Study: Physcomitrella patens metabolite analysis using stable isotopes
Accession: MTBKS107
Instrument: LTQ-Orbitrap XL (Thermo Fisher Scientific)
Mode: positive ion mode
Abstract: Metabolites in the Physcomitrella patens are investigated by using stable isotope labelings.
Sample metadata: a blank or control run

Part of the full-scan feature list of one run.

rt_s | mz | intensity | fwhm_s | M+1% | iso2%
2980 | 620.437 | 6.2e3 | 26 | - | -
2980 | 730.510 | 5.8e3 | 70 | - | -
2983 | 630.421 | 9.4e3 | 326 | - | -
2983 | 188.626 | 7.3e3 | 256 | - | -
2983 | 273.168 | 7.0e3 | 73 | - | -
2983 | 658.416 | 6.0e3 | 26 | - | -
2983 | 652.390 | 5.5e3 | 26 | - | -
2983 | 528.302 | 5.3e3 | 34 | - | -
2983 | 600.374 | 5.2e3 | 10 | - | -
2985 | 500.358 | 9.7e3 | 504 | - | -
2985 | 596.364 | 7.4e3 | 107 | - | -
2985 | 690.406 | 6.8e3 | 210 | - | -
2985 | 416.228 | 6.6e3 | 57 | - | -
2985 | 718.437 | 6.2e3 | 29 | - | -
2985 | 346.186 | 6.0e3 | 55 | - | -
2985 | 516.280 | 5.9e3 | 39 | - | -
2985 | 518.405 | 5.6e3 | 23 | - | -
2988 | 658.453 | 8.1e3 | 137 | - | -
2988 | 227.128 | 6.8e3 | 39 | - | -
2988 | 428.373 | 6.3e3 | 34 | - | -
2988 | 302.196 | 6.0e3 | 50 | - | -
2991 | 542.405 | 1.3e4 | 241 | - | -
2991 | 458.311 | 1.0e4 | 139 | - | -
2991 | 618.458 | 7.7e3 | 99 | - | -
2991 | 554.442 | 7.5e3 | 31 | - | -
2991 | 485.287 | 6.4e3 | 18 | - | -
2991 | 662.447 | 6.3e3 | 55 | - | -
2991 | 602.354 | 6.1e3 | 29 | - | -
2991 | 188.613 | 5.9e3 | 44 | - | -
2991 | 530.296 | 5.5e3 | 21 | - | -
2996 | 526.483 | 7.5e3 | 29 | - | -
2996 | 400.306 | 7.3e3 | 52 | - | -
2996 | 532.276 | 6.3e3 | 29 | - | -
2996 | 344.207 | 5.4e3 | 16 | - | -
2998 | 198.410 | 1.3e4 | 126 | - | -
2998 | 530.333 | 1.1e4 | 498 | - | -
2998 | 578.023 | 1.1e4 | 23 | - | -
2998 | 520.275 | 1.0e4 | 115 | - | -
2998 | 462.234 | 9.3e3 | 81 | - | -
2998 | 646.380 | 9.1e3 | 105 | - | -
